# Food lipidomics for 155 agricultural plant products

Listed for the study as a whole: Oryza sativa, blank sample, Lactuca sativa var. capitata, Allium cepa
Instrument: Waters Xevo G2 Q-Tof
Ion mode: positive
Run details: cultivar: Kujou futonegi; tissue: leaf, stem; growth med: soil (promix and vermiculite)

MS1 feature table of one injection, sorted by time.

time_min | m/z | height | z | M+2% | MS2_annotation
3.99 | 597.486 | 4.2e3 | - | - |
3.99 | 1429.015 | 4.1e3 | - | - |
3.99 | 337.272 | 3.7e3 | - | - |
3.99 | 783.477 | 3.1e3 | - | - |
3.99 | 864.583 | 2.3e3 | - | - |
3.99 | 1484.065 | 1.9e3 | - | - |
3.99 | 1507.070 | 1.8e3 | - | - |
4.03 | 740.521 | 2.2e5 | - | - | PE 36:4, C41H74NO8P [M+H]+
4.03 | 704.520 | 4.5e4 | 1 | 12 |
4.03 | 742.529 | 2.9e4 | - | - |
4.03 | 1469.059 | 2.7e4 | 1 | 42 |
4.03 | 1522.080 | 2.0e4 | 1 | - |
4.03 | 577.516 | 1.5e4 | 1 | - |
4.03 | 1481.050 | 1.1e4 | - | - |
4.03 | 687.494 | 8.8e3 | 1 | - |
4.03 | 946.650 | 7.4e3 | - | - |
4.03 | 749.536 | 7.3e3 | - | - |
4.03 | 767.561 | 5.9e3 | - | - |
4.03 | 840.616 | 4.2e3 | - | - |
4.03 | 1531.094 | 2.8e3 | - | - |
4.03 | 948.663 | 1.8e3 | - | - |
4.06 | 934.645 | 1.9e5 | 1 | 17 |
4.06 | 732.551 | 1.5e4 | 1 | - |
4.10 | 808.584 | 2.1e4 | 1 | - |
4.10 | 601.520 | 2.2e3 | - | - |
4.13 | 770.573 | 1.1e5 | 1 | - |
4.13 | 1540.130 | 8.2e3 | 1 | - |
4.13 | 1512.120 | 3.8e3 | - | - |
4.13 | 603.532 | 2.5e3 | - | - |
4.13 | 1524.121 | 2.3e3 | - | - |
4.13 | 1515.119 | 1.9e3 | - | - |
4.17 | 758.566 | 1.6e6 | 1 | 12 | PC 34:2, C42H80NO8P [M+H]+
4.17 | 1474.082 | 6.1e4 | 1 | - |
4.17 | 1516.129 | 5.3e4 | 1 | 46 |
4.17 | 1477.098 | 8.2e3 | - | - |
4.17 | 816.622 | 4.4e3 | 1 | 17 |
4.17 | 1537.112 | 3.7e3 | - | - |
4.20 | 716.519 | 4.7e5 | 1 | 11 | PE 34:2, C39H74NO8P [M+H]+
4.20 | 796.590 | 2.1e5 | 1 | - |
4.20 | 960.660 | 1.0e5 | 1 | 18 |
4.20 | 1432.037 | 4.7e4 | 1 | - |
4.20 | 1495.081 | 1.4e4 | 1 | - |
4.20 | 799.600 | 7.4e3 | - | - |
4.20 | 1538.141 | 4.3e3 | 1 | - |
4.24 | 1542.143 | 1.1e4 | 1 | 44 |
4.24 | 1500.098 | 1.0e4 | 1 | - |
4.24 | 919.557 | 6.3e3 | - | - |
4.24 | 993.582 | 1.7e3 | - | - |
4.28 | 784.582 | 4.4e5 | 1 | 14 |
4.28 | 742.536 | 4.0e4 | - | - | PE 36:3, C41H76NO8P [M+H]+
4.28 | 614.549 | 1.7e4 | 1 | - |
4.28 | 746.569 | 5.5e3 | 1 | - |
4.28 | 1568.160 | 5.0e3 | - | - |
4.28 | 706.534 | 3.1e3 | - | - |
4.28 | 924.525 | 2.5e3 | - | - |
4.31 | 630.508 | 3.1e4 | - | - |
4.31 | 936.658 | 1.5e4 | - | - |
4.31 | 749.588 | 1.0e4 | - | - |
4.31 | 730.536 | 1.0e4 | 1 | - |
4.31 | 579.534 | 9.1e3 | - | - |
4.31 | 1526.116 | 2.3e3 | - | - |
4.31 | 778.548 | 1.6e3 | - | - |
4.35 | 810.599 | 5.7e4 | 1 | 15 | PC 38:4, C46H84NO8P [M+H]+
4.35 | 768.553 | 5.0e4 | 1 | - |
4.35 | 431.383 | 1.6e4 | - | - |
4.35 | 429.371 | 1.5e4 | - | - |
4.35 | 732.550 | 7.6e3 | - | - |
4.35 | 842.635 | 3.3e3 | - | - |
4.38 | 772.588 | 1.0e5 | 1 | 12 | C43H83NO8P+
4.38 | 734.565 | 7.4e3 | 1 | - |
4.41 | 962.677 | 4.2e4 | - | - |
4.45 | 907.520 | 4.3e5 | 1 | 40 |
4.45 | 718.536 | 1.4e4 | - | - |
4.45 | 569.435 | 1.8e3 | 1 | - |
4.49 | 760.582 | 1.4e5 | 1 | 14 | PC 34:1, C42H82NO8P [M+H]+
4.49 | 906.514 | 8.9e3 | - | - |
4.49 | 750.596 | 5.4e3 | - | - |
4.49 | 455.477 | 2.7e3 | - | - |
4.49 | 921.499 | 1.8e3 | - | - |
4.52 | 798.606 | 7.4e4 | 1 | 14 |
4.52 | 632.523 | 4.7e4 | - | - | DG 36:5, C39H66O5 [M+NH4]+
4.52 | 454.468 | 7.9e3 | - | - |
4.56 | 619.530 | 1.0e4 | 1 | - |
4.56 | 634.527 | 4.9e3 | - | - |
4.56 | 803.562 | 4.2e3 | - | - |
4.56 | 824.626 | 2.7e3 | - | - |
4.59 | 744.551 | 4.1e4 | 1 | 14 |
4.59 | 735.598 | 2.1e3 | - | - |
4.59 | 605.530 | 1.9e3 | - | - |
4.62 | 786.598 | 2.7e5 | 1 | 14 | C44H85NO8P+
4.62 | 734.604 | 5.0e3 | - | - |
4.62 | 844.651 | 2.4e3 | - | - |
4.62 | 1572.200 | 1.7e3 | - | - |
4.64 | 774.601 | 6.8e3 | 1 | - |
4.64 | 808.578 | 2.4e3 | - | - |
4.67 | 537.536 | 8.2e3 | - | - |
4.69 | 451.449 | 1.9e4 | 1 | 5 |
4.69 | 468.477 | 6.7e3 | 1 | - |
4.73 | 776.615 | 3.6e4 | 1 | 12 |
4.73 | 907.523 | 2.5e4 | 1 | 43 |
4.73 | 887.567 | 3.8e3 | - | - |
4.73 | 975.567 | 2.9e3 | - | - |
4.73 | 886.553 | 1.8e3 | - | - |
4.76 | 608.523 | 1.5e5 | 1 | 9 |
4.76 | 591.496 | 2.0e4 | 1 | - |
4.80 | 465.465 | 3.4e4 | 1 | 7 |
4.80 | 800.621 | 1.6e4 | 1 | 9 |
4.80 | 816.653 | 1.2e4 | 1 | - |
4.80 | 482.491 | 1.1e4 | 1 | - |
4.80 | 449.468 | 3.3e3 | 1 | - |
4.80 | 573.485 | 2.9e3 | - | - |
4.80 | 524.518 | 2.0e3 | - | - |
4.83 | 634.539 | 1.1e5 | 1 | 12 |
4.83 | 812.614 | 1.4e4 | 1 | - | PC 38:3, C46H86NO8P [M+H]+
4.83 | 617.514 | 1.2e4 | 1 | - |
4.83 | 337.272 | 4.2e3 | - | - |
4.83 | 639.495 | 4.1e3 | - | - |
4.83 | 599.503 | 3.2e3 | - | - |
4.83 | 675.565 | 2.2e3 | - | - |
4.87 | 778.629 | 2.9e4 | - | - |
4.90 | 610.181 | 1.4e4 | - | - |
4.90 | 891.524 | 1.1e4 | 1 | 38 |
4.90 | 451.357 | 4.5e3 | - | - |
4.90 | 481.498 | 3.7e3 | - | - |
4.94 | 790.626 | 5.3e3 | - | - |
4.94 | 890.512 | 2.1e3 | - | - |
4.95 | 789.613 | 4.5e3 | - | - |
4.97 | 544.505 | 2.5e4 | 1 | - |
4.97 | 632.556 | 1.1e4 | - | - |
4.97 | 602.554 | 1.7e3 | - | - |
5.00 | 615.528 | 5.8e3 | - | - |
5.02 | 465.463 | 1.7e4 | - | - |
5.02 | 722.505 | 2.7e3 | - | - |
5.05 | 610.535 | 2.9e5 | 1 | 9 | DG 34:2, C37H68O5 [M+NH4]+
5.05 | 663.449 | 3.1e4 | 1 | - |
5.05 | 313.271 | 2.8e4 | - | - |
5.05 | 575.499 | 2.3e4 | - | - |
5.05 | 762.631 | 2.1e4 | 1 | 13 |
5.05 | 337.270 | 2.0e4 | - | - |
5.05 | 680.474 | 9.6e3 | - | - |
5.05 | 772.580 | 8.2e3 | 1 | - |
5.05 | 652.575 | 3.6e3 | - | - |
5.05 | 909.527 | 2.9e3 | 1 | 25 |
5.05 | 903.556 | 2.1e3 | 1 | - |
5.08 | 651.564 | 3.0e3 | - | - |
5.11 | 636.551 | 3.3e4 | 1 | 10 | DG 36:3, C39H70O5 [M+NH4]+
5.11 | 814.626 | 1.1e4 | 1 | 13 | PC 38:2, C46H88NO8P [M+H]+
5.11 | 479.479 | 5.3e3 | 1 | - |
5.14 | 885.546 | 6.6e4 | 1 | 22 |
5.14 | 804.641 | 1.1e4 | - | - |
5.14 | 654.594 | 2.6e3 | - | - |
5.14 | 552.426 | 2.4e3 | - | - |
5.14 | 619.528 | 1.7e3 | - | - |
5.20 | 1340.810 | 2.2e3 | 2 | - |
5.22 | 893.538 | 7.7e5 | 1 | 37 |
5.25 | 892.531 | 9.3e4 | - | - |
5.25 | 570.440 | 4.8e3 | 1 | - |
5.25 | 891.526 | 4.5e3 | - | - |
5.25 | 937.531 | 4.3e3 | 1 | - |
5.25 | 894.688 | 2.4e3 | - | - |
5.27 | 844.681 | 1.9e4 | 1 | 10 | C48H93NO10 [M+H]+
5.27 | 907.519 | 5.5e3 | 1 | - |
5.27 | 798.598 | 2.7e3 | - | - |
5.30 | 624.558 | 2.6e3 | 1 | - |
5.30 | 760.582 | 2.2e3 | - | - |
5.30 | 495.473 | 2.2e3 | - | - |
5.30 | 586.530 | 2.0e3 | - | - |
5.30 | 951.597 | 1.9e3 | 1 | - |
5.32 | 552.429 | 2.5e4 | 1 | - |
5.32 | 806.658 | 9.2e3 | 1 | 12 |
5.32 | 758.566 | 5.1e3 | 1 | - | PC 34:2, C42H80NO8P [M+H]+
5.32 | 782.566 | 3.4e3 | 1 | - |
5.32 | 787.605 | 1.7e3 | - | - |
5.34 | 686.199 | 1.4e4 | - | - |
5.34 | 853.673 | 2.5e3 | - | - |
5.36 | 684.199 | 2.5e4 | - | - |
5.36 | 685.200 | 1.9e4 | - | - |
5.36 | 656.619 | 3.8e3 | - | - |
5.36 | 756.549 | 1.8e3 | - | - |
5.38 | 612.553 | 1.7e4 | - | - | C37H70O5 [M+NH4]+
5.38 | 840.644 | 2.6e3 | 1 | - |
5.38 | 577.515 | 2.3e3 | - | - |
5.38 | 313.273 | 2.1e3 | - | - |
5.38 | 339.289 | 1.7e3 | - | - |
5.42 | 784.657 | 1.1e4 | 1 | 17 |
5.42 | 826.676 | 4.9e3 | - | - |
5.44 | 749.620 | 2.1e4 | 1 | 9 |
5.44 | 535.426 | 1.2e4 | 1 | 8 |
5.44 | 545.506 | 3.7e3 | - | - |
5.44 | 873.534 | 3.3e3 | - | - |
5.44 | 875.532 | 3.2e3 | 1 | - |
5.44 | 766.641 | 2.3e3 | - | - |
5.47 | 572.537 | 2.3e5 | 1 | 9 |
5.47 | 630.591 | 1.8e4 | 1 | - |
5.47 | 812.612 | 3.0e3 | 1 | 51 |
5.47 | 1002.747 | 1.9e3 | - | - |
5.50 | 1465.068 | 1.3e4 | - | - |
5.50 | 858.702 | 3.4e3 | - | - |
5.53 | 893.539 | 8.0e4 | 1 | 42 |
5.53 | 638.570 | 3.2e4 | 1 | - | DG 36:2, C39H72O5 [M+NH4]+
